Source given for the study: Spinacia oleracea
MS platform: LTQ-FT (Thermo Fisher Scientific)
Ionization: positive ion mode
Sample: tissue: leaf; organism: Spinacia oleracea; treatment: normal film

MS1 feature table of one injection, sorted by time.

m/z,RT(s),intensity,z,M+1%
1382.079,1084,9.5e3,-,-
425.276,1084,8.9e3,-,-
394.903,1084,8.7e3,-,-
502.600,1084,8.7e3,-,-
614.284,1086,1.5e4,-,-
552.857,1086,1.4e4,-,-
460.717,1086,8.5e3,-,-
350.117,1088,2.0e4,-,-
1106.478,1088,1.8e4,-,-
691.086,1088,1.6e4,-,-
1106.677,1088,1.5e4,-,-
614.301,1088,1.5e4,-,-
552.876,1088,1.3e4,-,-
789.812,1088,1.2e4,-,-
803.226,1088,1.2e4,-,-
502.615,1088,1.0e4,-,-
394.914,1088,9.3e3,-,-
425.291,1088,9.1e3,-,-
921.438,1088,8.4e3,-,-
1106.876,1088,7.9e3,-,-
236.184,1089,1.7e4,-,-
1106.077,1089,1.1e4,-,-
1106.278,1089,1.1e4,-,-
921.418,1089,9.2e3,-,-
381.036,1089,8.0e3,-,-
691.098,1091,1.3e4,-,-
614.310,1091,1.2e4,-,-
288.135,1091,1.2e4,-,-
1124.686,1091,8.3e3,-,-
460.730,1091,8.2e3,-,-
645.251,1093,2.9e4,1,24
552.862,1093,1.4e4,-,-
789.798,1093,1.3e4,-,-
502.604,1093,1.1e4,-,-
394.906,1093,1.0e4,-,-
425.282,1093,9.9e3,-,-
460.722,1093,7.9e3,-,-
696.351,1095,1.7e4,-,-
268.082,1097,2.3e4,-,-
695.549,1097,2.0e4,-,-
580.126,1097,2.0e4,3,68
1303.380,1097,1.7e4,-,-
614.268,1097,1.5e4,-,-
460.700,1099,1.1e4,-,-
842.279,1101,7.6e3,-,-
1112.286,1103,2.8e4,-,-
1112.686,1103,2.4e4,-,-
1112.086,1103,2.2e4,-,-
1111.685,1103,2.0e4,-,-
457.113,1103,1.7e4,-,-
691.023,1103,1.6e4,-,-
614.244,1103,1.4e4,-,-
789.737,1103,1.2e4,-,-
369.166,1103,1.2e4,-,-
394.876,1103,9.8e3,-,-
309.998,1103,9.0e3,-,-
502.564,1103,8.4e3,-,-
1111.884,1104,3.1e4,-,-
614.255,1104,1.9e4,-,-
691.036,1104,1.8e4,-,-
789.750,1104,1.5e4,-,-
502.574,1104,1.2e4,-,-
1105.637,1104,1.2e4,-,-
425.257,1104,1.2e4,-,-
1140.659,1104,1.1e4,1,43
460.695,1104,1.0e4,-,-
368.557,1104,8.9e3,-,-
308.001,1104,8.2e3,-,-
541.282,1106,1.1e4,-,-
440.149,1108,2.1e4,1,27
963.699,1108,1.8e4,3,140
896.601,1108,1.0e4,-,-
309.998,1108,9.4e3,-,-
896.765,1108,9.1e3,-,-
612.209,1108,9.0e3,-,-
1111.925,1108,7.7e3,2,91
591.172,1110,1.3e4,-,-
551.353,1110,1.2e4,-,-
588.035,1110,1.1e4,-,-
1108.172,1110,7.7e3,-,-
818.272,1112,2.3e4,1,25
801.247,1112,1.5e4,-,-
1171.336,1112,1.2e4,-,-
588.177,1113,2.8e4,-,-
921.405,1113,2.0e4,-,-
394.897,1113,1.9e4,-,-
685.873,1113,1.6e4,-,-
1118.094,1113,1.6e4,-,-
460.711,1113,1.6e4,-,-
587.891,1113,1.1e4,-,-
539.585,1113,1.1e4,-,-
1117.893,1115,3.1e4,-,-
461.206,1115,2.7e4,-,-
1117.694,1115,2.7e4,-,-
552.856,1115,2.5e4,-,-
332.488,1115,2.3e4,-,-
1382.086,1115,2.3e4,-,-
502.597,1115,2.0e4,-,-
425.273,1115,1.7e4,-,-
1105.677,1115,1.7e4,-,-
425.286,1115,1.5e4,-,-
394.908,1115,1.4e4,-,-
460.723,1115,1.4e4,-,-
598.232,1115,1.2e4,-,-
269.797,1115,1.2e4,-,-
552.871,1115,1.1e4,-,-
368.574,1115,1.1e4,-,-
309.998,1115,1.0e4,-,-
215.838,1115,9.2e3,-,-
368.579,1115,8.9e3,-,-
469.354,1115,8.9e3,-,-
812.420,1115,8.9e3,-,-
502.612,1115,8.5e3,-,-
691.079,1116,2.8e4,-,-
614.294,1116,2.6e4,-,-
789.798,1116,2.4e4,-,-
552.864,1116,2.4e4,-,-
607.910,1116,1.8e4,-,-
394.902,1116,1.4e4,-,-
425.278,1116,1.4e4,-,-
951.259,1116,1.4e4,-,-
502.605,1116,1.2e4,-,-
249.206,1116,9.7e3,-,-
327.718,1116,8.3e3,-,-
359.744,1116,8.2e3,-,-
573.314,1118,3.1e4,1,28
350.117,1118,2.5e4,-,-
951.264,1118,2.4e4,-,-
394.892,1123,2.6e4,-,-
425.268,1123,2.5e4,-,-
1382.061,1123,2.4e4,-,-
502.590,1123,2.3e4,-,-
460.706,1123,2.3e4,-,-
933.144,1123,2.0e4,-,-
368.566,1123,1.9e4,-,-
345.532,1123,1.1e4,-,-
1105.656,1124,3.2e4,-,-
502.581,1124,3.1e4,-,-
524.374,1124,3.1e4,3,73
524.540,1124,3.0e4,-,-
425.263,1124,3.0e4,-,-
524.859,1124,3.0e4,-,-
460.701,1124,2.9e4,-,-
368.562,1124,2.2e4,-,-
359.734,1124,2.2e4,-,-
539.601,1124,2.1e4,-,-
215.842,1124,1.8e4,-,-
1049.442,1124,1.8e4,-,-
1049.230,1124,1.7e4,-,-
595.155,1124,1.6e4,-,-
269.802,1124,1.6e4,-,-
179.869,1124,1.6e4,-,-
345.527,1124,1.5e4,-,-
215.843,1124,1.4e4,-,-
325.201,1124,1.4e4,-,-
179.868,1124,1.4e4,-,-
269.799,1124,1.3e4,-,-
154.173,1124,1.3e4,-,-
179.870,1124,1.2e4,-,-
154.174,1124,1.1e4,-,-
134.902,1124,1.1e4,-,-
460.694,1124,9.8e3,-,-
327.726,1124,8.7e3,-,-
134.902,1124,8.3e3,-,-
787.044,1126,2.7e4,2,66
539.592,1126,1.7e4,-,-
359.738,1126,1.7e4,-,-
552.854,1126,1.7e4,-,-
215.840,1126,1.6e4,-,-
812.419,1126,1.3e4,-,-
308.001,1126,1.2e4,-,-
1048.293,1126,1.1e4,3,216
344.134,1128,2.8e4,-,-
825.859,1128,1.9e4,2,75
327.108,1128,1.4e4,-,-
634.945,1130,2.7e4,-,-
635.145,1130,2.3e4,-,-
634.743,1130,2.2e4,-,-
552.834,1130,2.2e4,-,-
236.184,1130,1.9e4,-,-
368.558,1130,1.0e4,-,-
614.244,1132,1.0e4,-,-
789.746,1132,9.1e3,-,-
1105.620,1132,7.8e3,-,-
541.282,1133,8.7e3,-,-
1303.381,1135,1.2e4,-,-
350.117,1137,2.1e4,1,19
394.893,1137,1.4e4,-,-
1029.666,1137,8.5e3,-,-
1030.003,1137,7.7e3,-,-
266.233,1137,7.6e3,-,-
451.164,1139,3.0e4,-,-
471.187,1139,2.1e4,-,-
528.279,1139,1.6e4,-,-
1172.582,1139,1.3e4,-,-
469.174,1139,1.1e4,-,-
613.217,1139,1.1e4,-,-
782.391,1139,1.0e4,-,-
653.209,1139,7.9e3,-,-
671.183,1141,2.5e4,-,-
1103.705,1141,1.5e4,-,-
502.581,1141,1.1e4,-,-
406.165,1142,2.0e4,1,25
1289.366,1142,1.7e4,1,64
540.613,1144,3.1e4,3,61
812.418,1144,7.6e3,-,-
552.819,1148,1.4e4,-,-
523.659,1148,1.4e4,-,-
614.857,1148,1.3e4,2,59
951.263,1148,1.1e4,-,-
502.564,1148,1.0e4,-,-
697.877,1150,2.6e4,3,135
598.610,1150,2.2e4,-,-
1067.476,1150,2.2e4,-,-
691.021,1150,1.8e4,-,-
614.242,1150,1.7e4,-,-
598.324,1150,1.7e4,-,-
789.734,1150,1.5e4,-,-
697.710,1150,1.4e4,-,-
1067.806,1150,1.4e4,-,-
541.282,1150,1.1e4,-,-
598.180,1150,1.1e4,-,-
394.867,1150,1.0e4,-,-
368.548,1150,7.9e3,-,-
598.754,1151,2.4e4,-,-
698.378,1151,2.0e4,-,-
502.581,1151,2.0e4,-,-
425.261,1151,1.7e4,-,-
460.697,1151,1.6e4,-,-
425.269,1151,1.1e4,-,-
1141.329,1151,1.1e4,-,-
1107.882,1151,7.6e3,-,-
394.880,1153,2.9e4,-,-
1105.636,1153,2.5e4,-,-
595.097,1153,2.5e4,-,-
742.869,1153,2.5e4,2,74
502.571,1153,2.4e4,-,-
425.255,1153,2.4e4,-,-
521.708,1153,2.3e4,-,-
921.371,1153,2.3e4,-,-
460.691,1153,2.3e4,-,-
1382.028,1153,2.2e4,-,-
522.193,1153,2.1e4,-,-
368.557,1153,2.0e4,-,-
782.794,1153,1.8e4,-,-
1043.443,1153,1.8e4,-,-
269.801,1153,1.7e4,-,-
539.595,1153,1.6e4,-,-
539.605,1153,1.6e4,-,-
1252.068,1153,1.6e4,-,-
345.523,1153,1.2e4,-,-
359.729,1153,1.2e4,-,-
1043.777,1153,1.2e4,3,95
269.804,1153,1.2e4,-,-
460.684,1153,9.3e3,-,-
1050.060,1153,8.3e3,-,-
539.612,1153,8.1e3,-,-
783.046,1155,2.7e4,-,-
1105.617,1155,2.0e4,-,-
743.618,1155,2.0e4,-,-
1097.300,1155,1.9e4,-,-
1232.474,1155,1.9e4,-,-
1382.004,1155,1.9e4,-,-
425.250,1155,1.8e4,-,-
921.355,1155,1.6e4,-,-
1043.629,1155,1.5e4,3,111
813.305,1155,1.4e4,-,-
368.553,1155,1.4e4,-,-
394.875,1155,1.1e4,-,-
425.244,1155,9.9e3,-,-
614.275,1155,8.9e3,-,-
582.277,1157,2.8e4,-,-
236.184,1157,2.2e4,-,-
1178.445,1157,1.2e4,-,-
547.240,1157,1.1e4,-,-
382.030,1157,7.7e3,-,-
1081.731,1158,3.1e4,3,128
420.187,1158,2.3e4,-,-
889.264,1158,1.6e4,-,-
714.252,1158,1.5e4,-,-
394.872,1161,8.4e3,-,-
614.221,1161,7.6e3,-,-
695.277,1162,1.6e4,-,-
965.396,1162,1.2e4,-,-
712.304,1162,1.1e4,-,-
502.581,1164,9.9e3,-,-
1124.685,1164,9.1e3,-,-
988.474,1164,8.7e3,2,102
706.229,1164,7.6e3,-,-
540.948,1166,2.6e4,-,-
309.998,1166,8.7e3,-,-
1049.389,1168,9.9e3,-,-
1048.385,1168,8.1e3,3,189
1007.045,1170,1.6e4,3,96
425.269,1170,8.0e3,-,-
732.673,1172,2.8e4,-,-
732.473,1172,1.9e4,-,-
614.277,1172,1.9e4,-,-
1006.375,1172,1.3e4,-,-
381.036,1172,9.4e3,-,-
368.568,1172,7.9e3,-,-
732.573,1174,2.4e4,-,-
811.920,1174,2.4e4,-,-
1119.730,1174,2.3e4,1,39
302.124,1174,1.9e4,-,-
610.645,1174,1.8e4,-,-
610.476,1174,1.6e4,-,-
695.290,1174,1.6e4,-,-
665.976,1174,1.3e4,-,-
968.698,1174,1.3e4,-,-
813.635,1174,1.2e4,3,133
1105.709,1174,1.0e4,-,-
818.413,1174,9.4e3,-,-
691.061,1175,2.1e4,-,-
995.271,1175,2.1e4,-,-
732.372,1175,2.0e4,2,61
552.851,1175,1.6e4,-,-
813.856,1175,1.6e4,-,-
666.158,1175,1.5e4,-,-
665.885,1175,1.5e4,-,-
665.793,1175,1.3e4,-,-
921.403,1175,1.2e4,-,-
425.274,1175,1.0e4,-,-
394.896,1175,1.0e4,-,-
502.595,1175,1.0e4,-,-
460.712,1175,9.8e3,-,-
666.067,1177,2.2e4,-,-
732.773,1177,1.7e4,-,-
814.081,1177,1.4e4,-,-
666.250,1177,1.2e4,-,-
660.336,1179,3.0e4,-,-
819.222,1179,2.9e4,1,35
565.716,1179,2.7e4,-,-
486.219,1179,2.6e4,-,-
791.602,1179,2.4e4,-,-
236.184,1179,1.9e4,-,-
1020.001,1181,1.9e4,-,-
791.402,1181,1.9e4,1,55
1303.381,1181,1.1e4,-,-
541.283,1181,1.0e4,-,-
642.882,1185,2.8e4,-,-
552.878,1185,2.2e4,-,-
983.658,1185,1.9e4,-,-
707.171,1187,2.9e4,-,-
642.974,1187,2.4e4,-,-
502.612,1187,2.4e4,-,-
425.287,1187,2.3e4,-,-
491.181,1187,1.8e4,-,-
609.041,1187,1.5e4,-,-
681.532,1187,1.3e4,-,-
1105.699,1188,3.1e4,-,-
785.631,1188,3.1e4,-,-
749.684,1188,2.5e4,-,-
368.581,1188,2.2e4,-,-
585.539,1188,1.9e4,-,-
345.545,1188,1.6e4,-,-
325.219,1188,1.5e4,-,-
609.134,1188,1.4e4,-,-
837.055,1188,1.3e4,-,-
785.521,1190,3.2e4,-,-
707.271,1190,3.0e4,-,-
460.722,1190,3.0e4,-,-
502.605,1190,2.8e4,-,-
691.050,1190,2.6e4,-,-
642.701,1190,2.5e4,-,-
669.745,1190,2.3e4,-,-
333.576,1190,2.3e4,-,-
706.971,1190,2.2e4,-,-
368.576,1190,2.2e4,-,-
1059.419,1190,2.0e4,-,-
1059.562,1190,2.0e4,-,-
359.729,1190,1.9e4,-,-
749.784,1190,1.9e4,-,-
345.540,1190,1.7e4,-,-
927.247,1190,1.6e4,-,-
785.408,1190,1.5e4,-,-
836.930,1190,1.5e4,-,-
836.806,1190,1.4e4,-,-
502.584,1190,1.3e4,-,-
394.889,1190,1.3e4,-,-
425.263,1190,1.3e4,-,-
1059.277,1190,1.2e4,-,-
327.718,1190,1.1e4,-,-
309.998,1190,9.8e3,-,-
681.622,1190,9.7e3,-,-
127.334,1190,8.6e3,-,-
223.476,1190,8.0e3,-,-
460.715,1192,2.8e4,-,-
269.802,1192,2.7e4,-,-
1059.707,1192,2.7e4,-,-
359.738,1192,2.4e4,-,-
764.263,1192,2.4e4,2,66
764.012,1192,2.2e4,2,94
368.573,1192,2.1e4,-,-
154.173,1192,2.0e4,-,-
500.366,1192,2.0e4,-,-
1001.091,1192,2.0e4,-,-
500.533,1192,1.9e4,-,-
215.842,1192,1.9e4,-,-
539.603,1192,1.9e4,-,-
